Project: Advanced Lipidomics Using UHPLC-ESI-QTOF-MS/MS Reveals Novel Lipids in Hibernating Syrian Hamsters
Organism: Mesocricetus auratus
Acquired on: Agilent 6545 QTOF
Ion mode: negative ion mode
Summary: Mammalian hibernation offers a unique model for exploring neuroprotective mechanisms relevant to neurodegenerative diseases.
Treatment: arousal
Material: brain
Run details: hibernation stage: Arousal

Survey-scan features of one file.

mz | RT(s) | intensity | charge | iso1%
485.384 | 336 | 1.2e3 | 1 | 51
188.960 | 337 | 8.2e2 | - | -
793.501 | 339 | 2.2e3 | 1 | 49
551.011 | 339 | 1.0e3 | - | -
102.964 | 340 | 1.5e3 | - | -
734.913 | 341 | 1.6e3 | 2 | 89
439.320 | 341 | 1.3e3 | - | -
918.989 | 341 | 6.9e2 | - | -
167.010 | 343 | 7.6e2 | - | -
160.934 | 343 | 9.7e2 | - | -
468.406 | 345 | 1.8e3 | 1 | 25
769.502 | 345 | 7.2e2 | - | -
1098.047 | 346 | 1.7e3 | 2 | 128
1109.038 | 346 | 1.4e3 | 2 | 93
1150.039 | 346 | 7.7e2 | 2 | 132
430.982 | 347 | 7.7e2 | - | -
445.368 | 347 | 1.1e3 | 1 | 36
439.378 | 349 | 2.5e3 | - | -
963.520 | 349 | 9.4e2 | 1 | 55
411.383 | 349 | 8.2e2 | - | -
1129.034 | 350 | 1.8e3 | 1 | 66
1077.042 | 350 | 3.7e3 | 2 | 121
1088.033 | 351 | 2.7e3 | 2 | 107
1170.035 | 351 | 7.6e2 | 2 | 95
551.030 | 351 | 7.4e2 | - | -
485.068 | 351 | 2.0e3 | 1 | 32
807.502 | 351 | 9.0e2 | 1 | 62
1129.536 | 352 | 1.7e3 | 2 | 68
713.128 | 352 | 1.3e3 | 1 | 49
1140.024 | 352 | 7.0e2 | - | -
733.548 | 353 | 1.0e3 | 1 | 51
780.528 | 353 | 9.3e2 | 1 | 51
188.958 | 353 | 8.9e2 | - | -
329.046 | 353 | 7.1e2 | - | -
473.387 | 354 | 1.0e3 | - | -
388.998 | 355 | 7.5e2 | - | -
200.892 | 356 | 8.8e2 | - | -
907.533 | 357 | 3.0e3 | 1 | 55
106.989 | 359 | 7.7e2 | - | -
1021.523 | 360 | 4.0e3 | 1 | 56
965.514 | 360 | 1.1e3 | 1 | 46
509.000 | 360 | 6.9e2 | - | -
417.334 | 361 | 3.6e3 | 1 | 30
1103.526 | 361 | 2.0e3 | 1 | 62
391.357 | 361 | 1.1e3 | - | -
1043.505 | 361 | 8.4e2 | 1 | 55
793.501 | 361 | 4.0e3 | 1 | 41
1185.529 | 361 | 9.9e2 | 1 | 68
566.477 | 362 | 2.3e3 | 1 | 35
569.451 | 362 | 7.5e2 | 1 | 47
440.382 | 362 | 8.9e2 | - | -
719.486 | 363 | 1.2e3 | 1 | 52
188.964 | 363 | 7.6e2 | - | -
915.597 | 366 | 8.4e2 | 1 | 84
804.518 | 366 | 1.3e3 | 1 | 60
482.298 | 367 | 1.0e3 | - | -
113.023 | 367 | 8.8e2 | - | -
1211.544 | 367 | 8.8e2 | 1 | 83
1129.542 | 367 | 2.1e3 | - | -
936.575 | 367 | 1.9e3 | 1 | 60
451.328 | 367 | 1.1e3 | - | -
449.338 | 367 | 9.4e2 | - | -
519.282 | 367 | 8.8e2 | - | -
806.541 | 367 | 8.7e2 | - | -
1047.539 | 368 | 4.4e3 | 1 | 56
102.974 | 368 | 1.0e3 | - | -
1073.532 | 368 | 7.1e2 | - | -
882.527 | 368 | 3.7e3 | - | -
991.530 | 368 | 8.6e2 | 1 | 54
819.517 | 369 | 4.2e3 | 1 | 52
172.997 | 369 | 1.3e3 | - | -
904.509 | 369 | 1.1e3 | 1 | 77
1130.544 | 369 | 1.1e3 | - | -
1069.519 | 369 | 9.1e2 | - | -
986.511 | 369 | 8.0e2 | 1 | 88
468.281 | 369 | 4.1e3 | - | -
806.497 | 369 | 3.4e3 | 1 | 60
309.172 | 369 | 9.5e2 | - | -
393.317 | 369 | 7.9e2 | - | -
127.054 | 370 | 2.4e3 | - | -
828.479 | 370 | 1.0e3 | 1 | 65
594.455 | 370 | 9.0e2 | 1 | 46
1626.868 | 370 | 1.5e3 | 1 | 87
145.050 | 370 | 7.8e2 | - | -
1648.852 | 370 | 7.4e2 | 1 | 76
801.942 | 371 | 4.1e3 | 2 | 87
395.313 | 371 | 2.9e3 | 1 | 30
771.931 | 371 | 2.5e3 | 2 | 96
1566.848 | 371 | 1.9e3 | 1 | 71
499.400 | 371 | 1.6e3 | 1 | 31
582.368 | 371 | 8.1e2 | - | -
745.501 | 371 | 3.7e3 | 1 | 37
131.034 | 371 | 1.2e3 | - | -
126.057 | 371 | 8.5e2 | - | -
185.081 | 372 | 9.5e2 | - | -
830.532 | 372 | 7.4e2 | - | -
933.507 | 373 | 8.9e2 | 1 | 55
394.317 | 373 | 8.3e2 | - | -
851.504 | 373 | 1.4e3 | 1 | 56
101.060 | 374 | 8.7e2 | - | -
1018.499 | 374 | 7.7e2 | - | -
297.046 | 376 | 5.3e3 | 1 | 24
862.558 | 376 | 1.1e3 | 1 | 54
943.202 | 376 | 5.4e3 | 1 | 61
916.510 | 376 | 2.7e3 | 1 | 60
854.494 | 376 | 2.3e3 | - | -
953.001 | 376 | 1.2e3 | - | -
150.009 | 376 | 8.3e2 | - | -
941.204 | 377 | 4.9e3 | 1 | 85
149.009 | 377 | 4.3e3 | - | -
859.532 | 377 | 1.2e3 | 1 | 53
699.477 | 377 | 9.1e2 | - | -
1017.239 | 377 | 1.7e3 | 1 | 80
998.513 | 377 | 1.1e3 | 1 | 64
172.956 | 377 | 9.1e2 | - | -
1016.242 | 377 | 8.0e2 | - | -
936.496 | 378 | 1.2e3 | - | -
485.068 | 379 | 1.9e3 | 1 | 30
855.497 | 379 | 1.4e3 | - | -
713.128 | 379 | 1.3e3 | 1 | 58
952.499 | 379 | 1.3e3 | 1 | 53
780.516 | 379 | 9.6e2 | 1 | 41
1382.813 | 380 | 7.8e2 | 1 | 53
912.574 | 381 | 2.7e3 | 1 | 63
804.479 | 381 | 1.0e3 | - | -
758.497 | 381 | 8.6e2 | - | -
994.576 | 381 | 7.2e2 | - | -
468.281 | 381 | 2.6e3 | - | -
783.499 | 381 | 1.6e3 | - | -
877.519 | 381 | 1.2e3 | 1 | 49
986.542 | 381 | 7.7e2 | 1 | 74
904.541 | 382 | 2.1e3 | 1 | 58
825.544 | 383 | 1.5e3 | 1 | 31
983.992 | 383 | 1.4e3 | - | -
1013.997 | 383 | 8.5e2 | - | -
782.497 | 383 | 3.5e3 | - | -
931.494 | 384 | 3.7e3 | 2 | 101
942.486 | 384 | 1.8e3 | 2 | 119
110.007 | 384 | 1.1e3 | - | -
779.590 | 384 | 9.8e2 | - | -
187.096 | 385 | 1.3e3 | - | -
1013.496 | 385 | 8.8e2 | 1 | 58
760.491 | 385 | 3.0e3 | 1 | 47
806.530 | 386 | 8.9e2 | - | -
842.493 | 386 | 7.7e2 | 1 | 48
304.046 | 386 | 7.3e2 | - | -
733.481 | 388 | 1.4e3 | 1 | 47
772.520 | 388 | 1.3e3 | - | -
379.357 | 389 | 1.2e3 | - | -
972.495 | 390 | 9.0e2 | 2 | 147
771.516 | 390 | 2.6e3 | - | -
830.494 | 390 | 1.4e3 | - | -
838.559 | 390 | 1.2e3 | 1 | 61
892.510 | 391 | 1.9e3 | 1 | 50
115.920 | 391 | 1.9e3 | - | -
808.512 | 391 | 4.1e3 | - | -
773.531 | 391 | 1.1e3 | 1 | 52
974.512 | 391 | 9.1e2 | 1 | 63
809.516 | 393 | 2.0e3 | - | -
481.425 | 394 | 8.7e2 | - | -
454.397 | 394 | 1.0e3 | - | -
970.562 | 394 | 1.0e3 | 1 | 67
871.533 | 395 | 1.6e3 | 1 | 65
889.568 | 395 | 1.3e3 | 1 | 48
970.555 | 395 | 1.2e3 | 1 | 53
848.555 | 396 | 2.2e3 | 1 | 53
759.498 | 396 | 8.4e2 | - | -
888.558 | 396 | 3.6e3 | 1 | 59
453.394 | 397 | 2.5e3 | - | -
625.461 | 397 | 1.1e3 | 1 | 51
788.524 | 397 | 1.1e3 | 1 | 42
843.537 | 397 | 9.5e2 | 1 | 68
430.983 | 397 | 7.7e2 | - | -
282.954 | 397 | 7.2e2 | - | -
867.537 | 398 | 8.2e2 | - | -
803.523 | 398 | 1.3e3 | 1 | 52
818.494 | 399 | 1.2e3 | 1 | 54
874.570 | 400 | 1.7e3 | 1 | 46
172.001 | 400 | 7.1e2 | - | -
736.491 | 400 | 4.7e3 | 1 | 49
808.512 | 400 | 2.4e3 | - | -
836.522 | 401 | 1.3e3 | 1 | 49
793.513 | 401 | 8.5e2 | 1 | 55
710.484 | 401 | 7.3e2 | - | -
167.975 | 402 | 1.5e3 | - | -
709.481 | 403 | 1.6e3 | - | -
868.510 | 404 | 1.0e3 | 1 | 55
814.549 | 404 | 7.0e2 | - | -
786.507 | 405 | 4.9e3 | - | -
869.553 | 405 | 2.1e3 | 1 | 57
788.516 | 405 | 8.0e2 | - | -
173.081 | 406 | 9.2e2 | - | -
809.517 | 406 | 3.6e3 | - | -
787.510 | 406 | 2.1e3 | - | -
438.323 | 406 | 7.5e2 | - | -
806.986 | 407 | 8.7e2 | - | -
859.532 | 407 | 7.8e2 | 1 | 65
487.399 | 407 | 7.6e2 | - | -
824.555 | 408 | 2.1e3 | 1 | 47
810.521 | 408 | 1.3e3 | - | -
